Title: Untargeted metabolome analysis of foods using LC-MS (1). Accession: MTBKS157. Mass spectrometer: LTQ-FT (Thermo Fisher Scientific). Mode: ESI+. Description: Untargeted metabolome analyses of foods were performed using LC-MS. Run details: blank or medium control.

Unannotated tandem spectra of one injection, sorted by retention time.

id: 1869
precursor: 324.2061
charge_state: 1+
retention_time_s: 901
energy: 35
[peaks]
1. 268.118: 100

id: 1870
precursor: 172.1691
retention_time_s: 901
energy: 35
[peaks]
1. 125.997: 6
2. 130.910: 100
3. 154.089: 26
4. 155.068: 10

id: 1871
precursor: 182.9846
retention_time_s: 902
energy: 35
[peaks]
1. 141.844: 100

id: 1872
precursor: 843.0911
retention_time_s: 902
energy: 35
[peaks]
1. 258.125: 28
2. 374.273: 32
3. 528.164: 93
4. 794.841: 100
5. 823.846: 96

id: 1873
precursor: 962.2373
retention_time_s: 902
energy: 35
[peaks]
1. 743.818: 29
2. 760.256: 47
3. 862.425: 100
4. 891.402: 65

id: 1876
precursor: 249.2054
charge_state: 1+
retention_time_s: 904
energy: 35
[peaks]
1. 100.925: 8
2. 114.992: 20
3. 173.067: 100
4. 174.916: 5
5. 202.963: 4
6. 230.866: 11

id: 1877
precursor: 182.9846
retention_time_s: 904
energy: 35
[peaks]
1. 141.903: 100

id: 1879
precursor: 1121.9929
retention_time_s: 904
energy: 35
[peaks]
1. 565.884: 6
2. 642.347: 4
3. 655.049: 5
4. 667.116: 9
5. 778.126: 27
6. 784.022: 6
7. 790.201: 10
8. 878.071: 35
9. 879.118: 25
10. 890.173: 63
11. 937.017: 6
12. 969.773: 9
13. 990.085: 100
14. 990.943: 12

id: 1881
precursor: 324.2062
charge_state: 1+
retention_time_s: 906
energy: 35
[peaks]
1. 212.105: 3
2. 268.138: 100

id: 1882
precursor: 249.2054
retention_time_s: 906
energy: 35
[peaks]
1. 101.019: 3
2. 114.900: 21
3. 172.980: 100
4. 174.918: 9
5. 202.951: 3
6. 207.894: 4
7. 231.049: 6

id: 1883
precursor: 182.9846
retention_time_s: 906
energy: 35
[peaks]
1. 141.843: 100

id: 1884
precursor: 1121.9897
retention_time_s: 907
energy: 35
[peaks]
1. 534.220: 3
2. 546.190: 4
3. 667.095: 4
4. 678.293: 12
5. 698.267: 7
6. 757.864: 5
7. 766.085: 5
8. 777.716: 7
9. 869.814: 3
10. 878.408: 26
11. 879.063: 5
12. 889.949: 13
13. 990.090: 100
14. 991.086: 28

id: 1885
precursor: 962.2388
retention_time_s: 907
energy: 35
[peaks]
1. 744.938: 22
2. 878.819: 18
3. 900.915: 84
4. 943.471: 100
5. 944.799: 25

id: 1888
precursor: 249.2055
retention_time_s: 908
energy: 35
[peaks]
1. 100.892: 7
2. 116.852: 17
3. 172.912: 100
4. 174.846: 8
5. 190.999: 4
6. 231.044: 19

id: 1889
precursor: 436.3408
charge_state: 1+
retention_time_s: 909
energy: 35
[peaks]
1. 256.841: 3
2. 260.872: 5
3. 391.022: 100
4. 395.071: 5

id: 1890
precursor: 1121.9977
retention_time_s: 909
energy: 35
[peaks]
1. 678.111: 10
2. 766.031: 8
3. 778.250: 8
4. 779.240: 7
5. 789.861: 5
6. 790.668: 5
7. 870.599: 5
8. 878.140: 16
9. 879.114: 7
10. 889.581: 7
11. 890.228: 40
12. 890.982: 9
13. 990.050: 100
14. 991.131: 18

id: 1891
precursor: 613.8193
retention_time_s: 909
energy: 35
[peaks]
1. 268.040: 58
2. 482.761: 60
3. 483.710: 37
4. 533.268: 65
5. 540.482: 39
6. 578.725: 27
7. 583.253: 25
8. 591.254: 77
9. 594.961: 49
10. 596.076: 100

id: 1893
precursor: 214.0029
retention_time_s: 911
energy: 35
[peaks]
1. 158.020: 11
2. 172.821: 100
3. 196.038: 3

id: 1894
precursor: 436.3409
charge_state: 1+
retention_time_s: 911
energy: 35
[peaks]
1. 153.866: 6
2. 278.966: 7
3. 391.165: 100
4. 394.688: 5
5. 407.943: 4
6. 416.952: 6

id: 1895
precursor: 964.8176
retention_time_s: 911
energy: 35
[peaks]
1. 633.082: 100
2. 907.594: 52

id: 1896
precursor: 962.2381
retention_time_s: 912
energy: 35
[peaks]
1. 860.738: 78
2. 863.953: 69
3. 881.969: 20
4. 921.799: 100
5. 922.409: 59
6. 946.474: 29
7. 953.041: 21

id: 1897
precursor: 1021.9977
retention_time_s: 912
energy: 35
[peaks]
1. 454.498: 4
2. 567.144: 5
3. 667.117: 8
4. 678.221: 6
5. 758.430: 8
6. 770.173: 4
7. 777.935: 12
8. 779.128: 11
9. 790.024: 9
10. 807.839: 4
11. 870.057: 9
12. 871.132: 4
13. 890.027: 100
14. 891.226: 20

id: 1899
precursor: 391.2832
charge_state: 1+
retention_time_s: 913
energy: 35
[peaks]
1. 148.951: 100
2. 150.115: 14
3. 261.120: 17
4. 278.967: 49
5. 280.165: 70
6. 351.696: 27
7. 373.839: 31
8. 374.966: 19

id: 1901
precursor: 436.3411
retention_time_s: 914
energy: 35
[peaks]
1. 391.034: 100
2. 396.087: 3
3. 414.931: 4

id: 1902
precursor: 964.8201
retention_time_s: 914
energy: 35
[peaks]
1. 909.290: 50
2. 920.180: 48
3. 962.057: 100

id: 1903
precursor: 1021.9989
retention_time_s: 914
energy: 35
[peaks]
1. 567.385: 7
2. 658.086: 4
3. 678.216: 6
4. 678.932: 5
5. 778.045: 33
6. 779.217: 10
7. 790.089: 32
8. 870.271: 5
9. 890.149: 100
10. 891.193: 9

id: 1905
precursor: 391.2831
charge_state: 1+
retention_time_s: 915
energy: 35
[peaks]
1. 148.915: 100
2. 149.995: 64
3. 164.050: 6
4. 166.943: 88
5. 168.141: 10
6. 234.100: 8
7. 259.965: 11
8. 261.710: 12
9. 277.783: 7
10. 279.059: 36
11. 279.936: 52
12. 297.105: 6
13. 346.042: 8
14. 347.938: 9

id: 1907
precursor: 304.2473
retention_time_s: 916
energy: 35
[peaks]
1. 218.949: 4
2. 226.184: 3
3. 259.973: 12
4. 263.030: 39
5. 263.994: 24
6. 277.087: 5
7. 283.951: 4
8. 286.157: 18
9. 286.853: 100

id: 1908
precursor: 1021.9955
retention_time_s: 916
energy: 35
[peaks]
1. 555.288: 8
2. 575.472: 7
3. 666.118: 9
4. 677.973: 18
5. 679.010: 6
6. 690.180: 12
7. 758.266: 7
8. 777.971: 23
9. 779.072: 11
10. 790.048: 31
11. 870.140: 9
12. 890.129: 100
13. 891.295: 20
14. 990.355: 10

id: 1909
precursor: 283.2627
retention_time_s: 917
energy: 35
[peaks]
1. 94.924: 8
2. 109.096: 6
3. 149.100: 10
4. 163.061: 8
5. 165.056: 8
6. 177.105: 12
7. 185.065: 6
8. 196.973: 6
9. 224.969: 6
10. 237.094: 6
11. 240.037: 5
12. 241.124: 6
13. 247.095: 54
14. 265.202: 100

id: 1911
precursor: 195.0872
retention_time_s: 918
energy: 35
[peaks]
1. 137.924: 100
2. 151.010: 3
3. 153.822: 4
4. 163.076: 4
5. 177.011: 5

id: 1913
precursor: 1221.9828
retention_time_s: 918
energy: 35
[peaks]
1. 758.143: 8
2. 766.135: 6
3. 778.008: 8
4. 857.770: 6
5. 878.024: 30
6. 879.026: 11
7. 890.137: 13
8. 978.103: 20
9. 979.038: 14
10. 990.017: 91
11. 991.175: 28
12. 1090.006: 100
13. 1091.130: 14
14. 1201.966: 5

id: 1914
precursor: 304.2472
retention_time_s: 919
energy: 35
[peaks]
1. 116.073: 6
2. 133.021: 7
3. 183.215: 4
4. 188.990: 8
5. 199.025: 20
6. 237.988: 8
7. 258.816: 8
8. 262.765: 71
9. 264.002: 14
10. 276.775: 8
11. 281.739: 7
12. 286.137: 47
13. 286.990: 100
14. 295.040: 8

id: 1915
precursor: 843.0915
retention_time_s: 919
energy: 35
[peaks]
1. 753.311: 100
2. 773.555: 91
3. 825.043: 70

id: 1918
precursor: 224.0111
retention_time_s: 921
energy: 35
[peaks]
1. 179.900: 3
2. 182.884: 100
3. 193.019: 4
4. 195.975: 4
5. 206.006: 5
6. 207.105: 44
7. 208.132: 7

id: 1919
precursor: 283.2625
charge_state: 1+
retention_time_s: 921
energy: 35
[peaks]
1. 84.971: 5
2. 95.093: 4
3. 120.853: 7
4. 149.038: 3
5. 176.820: 5
6. 184.969: 7
7. 191.180: 3
8. 219.125: 4
9. 229.087: 3
10. 241.218: 17
11. 241.975: 24
12. 247.286: 50
13. 265.190: 100
14. 267.118: 10

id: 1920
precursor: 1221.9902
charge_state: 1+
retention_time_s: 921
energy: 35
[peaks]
1. 665.817: 8
2. 766.093: 8
3. 777.679: 16
4. 858.098: 9
5. 878.110: 12
6. 879.287: 8
7. 890.024: 38
8. 891.358: 7
9. 978.065: 25
10. 990.082: 71
11. 991.142: 6
12. 1090.044: 100
13. 1091.138: 27
14. 1222.006: 96

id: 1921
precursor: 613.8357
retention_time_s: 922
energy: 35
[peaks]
1. 286.686: 29
2. 414.881: 93
3. 451.802: 18
4. 573.120: 50
5. 578.185: 26
6. 583.760: 51
7. 605.433: 100

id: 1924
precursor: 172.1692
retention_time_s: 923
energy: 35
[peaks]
1. 112.941: 5
2. 130.939: 100
3. 140.076: 6
4. 142.165: 4
5. 144.045: 8
6. 153.966: 21
7. 154.931: 4

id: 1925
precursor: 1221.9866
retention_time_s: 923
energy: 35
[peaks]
1. 667.150: 6
2. 778.070: 5
3. 845.934: 4
4. 878.028: 27
5. 879.198: 11
6. 890.073: 8
7. 958.070: 6
8. 978.123: 29
9. 989.931: 49
10. 990.731: 5
11. 991.499: 5
12. 1090.030: 100
13. 1091.193: 7
14. 1222.003: 61

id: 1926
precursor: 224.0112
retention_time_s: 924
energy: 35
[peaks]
1. 178.209: 4
2. 180.112: 5
3. 182.226: 5
4. 182.936: 100
5. 200.805: 5
6. 205.997: 4
7. 207.011: 36
8. 207.820: 9

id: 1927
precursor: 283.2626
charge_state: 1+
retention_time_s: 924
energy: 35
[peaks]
1. 95.077: 4
2. 124.852: 12
3. 137.061: 10
4. 146.158: 4
5. 148.879: 5
6. 162.971: 10
7. 227.238: 13
8. 239.281: 11
9. 241.195: 10
10. 242.008: 24
11. 247.203: 17
12. 247.823: 6
13. 265.289: 100
14. 267.003: 17

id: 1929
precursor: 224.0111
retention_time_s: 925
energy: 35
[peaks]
1. 182.953: 100
2. 205.943: 7
3. 207.053: 24
4. 209.890: 5

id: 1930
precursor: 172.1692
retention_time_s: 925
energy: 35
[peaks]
1. 116.145: 9
2. 129.929: 8
3. 130.898: 100
4. 162.870: 5

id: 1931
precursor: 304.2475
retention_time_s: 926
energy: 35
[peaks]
1. 187.927: 5
2. 239.815: 14
3. 247.917: 16
4. 258.940: 5
5. 262.870: 30
6. 263.978: 29
7. 280.891: 8
8. 286.709: 100

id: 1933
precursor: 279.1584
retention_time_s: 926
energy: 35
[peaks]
1. 148.995: 17
2. 167.004: 18
3. 204.818: 100
4. 221.128: 3
5. 261.193: 4

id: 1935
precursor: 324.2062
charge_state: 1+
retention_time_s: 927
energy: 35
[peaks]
1. 268.166: 100

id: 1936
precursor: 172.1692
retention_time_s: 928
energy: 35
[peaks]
1. 130.854: 100
2. 154.105: 9
3. 155.104: 6

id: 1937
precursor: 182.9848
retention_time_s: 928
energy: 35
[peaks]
1. 141.896: 100

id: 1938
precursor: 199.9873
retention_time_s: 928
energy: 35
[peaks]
1. 158.920: 100

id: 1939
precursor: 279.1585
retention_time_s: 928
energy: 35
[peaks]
1. 139.099: 4
2. 148.987: 100
3. 167.124: 47
4. 191.105: 14
5. 207.000: 16
6. 209.032: 29
7. 230.135: 16
8. 233.103: 13
9. 237.823: 38
10. 251.288: 8
11. 255.908: 6
12. 260.750: 5
13. 265.214: 10

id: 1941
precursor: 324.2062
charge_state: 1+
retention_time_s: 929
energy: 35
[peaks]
1. 268.158: 100

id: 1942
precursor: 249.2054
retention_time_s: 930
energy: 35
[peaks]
1. 114.954: 23
2. 116.909: 8
3. 172.951: 100
4. 175.023: 12
5. 193.094: 4
6. 203.041: 5
7. 231.014: 13
8. 232.012: 4

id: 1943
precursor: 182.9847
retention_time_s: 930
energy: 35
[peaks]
1. 141.834: 100

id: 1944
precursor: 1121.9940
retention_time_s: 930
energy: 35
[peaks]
1. 321.843: 12
2. 555.155: 10
3. 657.910: 10
4. 666.282: 9
5. 745.940: 11
6. 747.266: 8
7. 790.302: 16
8. 878.390: 25
9. 879.416: 25
10. 890.147: 23
11. 970.122: 21
12. 990.179: 100
13. 991.152: 45
14. 1122.005: 34

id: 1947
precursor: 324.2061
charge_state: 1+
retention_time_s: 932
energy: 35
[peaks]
1. 268.154: 100

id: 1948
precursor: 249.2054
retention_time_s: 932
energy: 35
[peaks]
1. 116.973: 10
2. 172.877: 100
3. 175.003: 7
4. 193.151: 4
5. 231.064: 13

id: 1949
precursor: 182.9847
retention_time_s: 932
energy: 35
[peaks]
1. 141.920: 100

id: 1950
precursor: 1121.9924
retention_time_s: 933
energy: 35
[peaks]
1. 412.185: 10
2. 554.125: 14
3. 676.135: 8
4. 766.244: 13
5. 778.281: 33
6. 858.061: 7
7. 878.074: 27
8. 879.017: 36
9. 889.981: 26
10. 890.870: 19
11. 973.904: 10
12. 990.074: 100
13. 990.877: 22
14. 1101.868: 6

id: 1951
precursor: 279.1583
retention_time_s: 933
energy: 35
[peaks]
1. 148.995: 17
2. 167.020: 16
3. 204.835: 100
4. 237.875: 4
5. 261.274: 7

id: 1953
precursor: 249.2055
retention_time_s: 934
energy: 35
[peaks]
1. 114.919: 19
2. 116.979: 8
3. 172.922: 100
4. 193.098: 5
5. 202.938: 7
6. 209.037: 5
7. 227.820: 6
8. 231.054: 13
9. 240.028: 6

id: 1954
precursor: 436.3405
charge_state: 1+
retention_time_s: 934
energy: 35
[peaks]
1. 239.058: 11
2. 315.349: 37
3. 354.871: 77
4. 391.036: 100

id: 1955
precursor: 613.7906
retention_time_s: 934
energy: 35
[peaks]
1. 567.369: 37
2. 596.075: 100

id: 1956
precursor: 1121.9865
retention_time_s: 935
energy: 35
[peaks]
1. 546.283: 5
2. 646.974: 4
3. 678.273: 5
4. 766.062: 6
5. 767.019: 3
6. 768.067: 5
7. 778.131: 23
8. 779.121: 4
9. 858.163: 7
10. 878.130: 36
11. 890.169: 49
12. 969.828: 4
13. 990.163: 100
14. 991.058: 12

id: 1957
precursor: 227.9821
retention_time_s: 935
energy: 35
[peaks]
1. 186.909: 100
2. 200.251: 3
3. 209.137: 4
4. 210.204: 7

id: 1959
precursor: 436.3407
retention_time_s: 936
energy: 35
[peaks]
1. 278.948: 6
2. 391.282: 100
3. 394.954: 4

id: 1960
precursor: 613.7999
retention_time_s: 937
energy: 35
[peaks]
1. 585.182: 100
2. 588.529: 66

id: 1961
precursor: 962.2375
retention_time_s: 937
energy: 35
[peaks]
1. 901.444: 55
2. 916.833: 100

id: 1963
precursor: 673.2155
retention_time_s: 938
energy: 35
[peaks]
1. 183.174: 63
2. 329.349: 47
3. 632.855: 24
4. 635.776: 32
5. 655.127: 54
6. 666.122: 100

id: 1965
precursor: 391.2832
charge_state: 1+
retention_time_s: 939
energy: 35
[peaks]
1. 149.032: 100
2. 150.016: 36
3. 166.792: 9
4. 167.867: 5
5. 174.898: 7
6. 251.991: 12
7. 261.799: 57
8. 278.997: 76
9. 280.113: 68
10. 346.884: 8
11. 347.932: 6
12. 351.014: 8
13. 373.800: 25

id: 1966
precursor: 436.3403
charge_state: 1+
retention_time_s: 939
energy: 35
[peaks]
1. 345.809: 3
2. 391.106: 100
3. 400.054: 3
4. 417.813: 3

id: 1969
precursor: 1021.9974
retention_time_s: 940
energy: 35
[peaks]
1. 534.195: 5
2. 566.385: 4
3. 658.013: 3
4. 667.223: 14
5. 678.115: 5
6. 678.832: 7
7. 778.227: 40
8. 790.116: 39
9. 791.171: 11
10. 890.036: 100
11. 891.205: 16
12. 986.590: 4
13. 989.860: 7

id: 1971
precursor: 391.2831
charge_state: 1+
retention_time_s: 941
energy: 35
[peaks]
1. 148.886: 100
2. 149.974: 33
3. 167.052: 33
4. 260.860: 20
5. 261.763: 3
6. 279.107: 22
7. 280.089: 38
8. 317.731: 4
9. 349.431: 5
10. 375.268: 5

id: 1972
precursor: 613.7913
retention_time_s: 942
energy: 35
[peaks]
1. 267.232: 37
2. 357.994: 100
3. 526.978: 26
4. 533.984: 50
5. 567.755: 51
6. 576.934: 39
7. 588.443: 38

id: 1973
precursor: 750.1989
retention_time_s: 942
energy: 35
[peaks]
1. 696.725: 100
2. 740.731: 39

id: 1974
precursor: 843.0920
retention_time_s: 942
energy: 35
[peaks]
1. 280.882: 41
2. 650.312: 100
3. 793.390: 94

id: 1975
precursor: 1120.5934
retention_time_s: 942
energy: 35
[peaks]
1. 667.200: 53
2. 777.707: 100
3. 785.001: 86
4. 790.252: 52
5. 990.164: 86

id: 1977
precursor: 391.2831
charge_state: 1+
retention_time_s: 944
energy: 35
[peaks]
1. 149.022: 100
2. 166.928: 26
3. 208.914: 4
4. 260.230: 14
5. 279.130: 55
6. 280.095: 30
7. 303.013: 4
8. 346.948: 4
9. 351.014: 6
10. 365.876: 5
11. 368.930: 7
12. 374.051: 21
13. 374.687: 6
14. 389.771: 16

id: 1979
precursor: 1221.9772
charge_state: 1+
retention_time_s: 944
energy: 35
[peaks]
1. 563.034: 7
2. 655.236: 5
3. 667.524: 5
4. 866.099: 18
5. 878.115: 25
6. 879.062: 10
7. 890.218: 18
8. 969.982: 4
9. 978.026: 16
10. 979.013: 5
11. 990.195: 70
12. 991.082: 20
13. 1089.958: 100
14. 1090.938: 28

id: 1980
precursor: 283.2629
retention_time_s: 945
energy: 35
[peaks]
1. 121.025: 7
2. 135.148: 4
3. 149.139: 15
4. 150.995: 3
5. 154.912: 4
6. 165.150: 7
7. 176.858: 5
8. 199.173: 7
9. 213.161: 10
10. 241.090: 7
11. 242.058: 9
12. 247.220: 38
13. 265.211: 100

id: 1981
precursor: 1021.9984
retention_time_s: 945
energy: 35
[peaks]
1. 566.161: 12
2. 658.059: 5
3. 666.615: 24
4. 667.242: 10
5. 677.953: 11
6. 679.336: 6
7. 758.294: 15
8. 777.887: 27
9. 779.261: 6
10. 790.320: 11
11. 791.014: 7
12. 869.904: 11
13. 890.028: 100
14. 891.148: 29

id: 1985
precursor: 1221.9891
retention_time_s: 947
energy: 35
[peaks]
1. 541.128: 11
2. 666.211: 8
3. 675.280: 4
4. 766.114: 6
5. 866.066: 5
6. 867.215: 10
7. 878.260: 54
8. 890.065: 28
9. 959.374: 4
10. 977.940: 7
11. 990.003: 45
12. 990.990: 9
13. 1090.132: 100
14. 1091.092: 15

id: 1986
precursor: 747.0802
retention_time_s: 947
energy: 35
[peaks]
1. 498.604: 13
2. 705.689: 80
3. 730.140: 46
4. 737.804: 100

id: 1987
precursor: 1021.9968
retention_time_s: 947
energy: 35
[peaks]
1. 667.114: 6
2. 677.960: 5
3. 739.866: 4
4. 778.154: 43
5. 779.050: 9
6. 789.933: 13
7. 790.830: 4
8. 870.133: 8
9. 890.075: 100
10. 890.980: 11
11. 891.642: 6
12. 986.907: 4

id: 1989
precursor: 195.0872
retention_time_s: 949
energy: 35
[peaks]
1. 133.025: 5
2. 137.942: 100
3. 151.091: 3
4. 177.004: 4

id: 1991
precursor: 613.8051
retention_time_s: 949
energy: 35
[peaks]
1. 463.529: 67
2. 548.148: 46
3. 568.408: 100

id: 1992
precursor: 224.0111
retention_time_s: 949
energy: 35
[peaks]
1. 177.927: 4
2. 182.889: 100
3. 207.178: 17
4. 208.082: 10

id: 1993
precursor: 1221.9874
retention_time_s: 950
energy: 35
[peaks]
1. 767.348: 8
2. 778.191: 16
3. 865.998: 10
4. 878.005: 30
5. 878.801: 11
6. 901.524: 13
7. 978.161: 36
8. 990.091: 100
9. 991.324: 8
10. 1089.945: 91
11. 1090.687: 18
12. 1091.359: 7
13. 1107.790: 9
14. 1203.415: 9

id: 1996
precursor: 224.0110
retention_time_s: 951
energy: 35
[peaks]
1. 177.941: 7
2. 182.926: 100
3. 200.808: 8
4. 204.130: 4
5. 206.181: 6
6. 207.036: 30
7. 208.065: 15

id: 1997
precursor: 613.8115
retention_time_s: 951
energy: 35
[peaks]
1. 268.090: 51
2. 359.019: 68
3. 450.971: 79
4. 485.018: 35
5. 570.822: 100
6. 597.159: 86

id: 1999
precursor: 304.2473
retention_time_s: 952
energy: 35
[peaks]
1. 199.036: 7
2. 245.206: 6
3. 259.003: 9
4. 262.887: 54
5. 263.933: 33
6. 281.018: 4
7. 286.877: 100
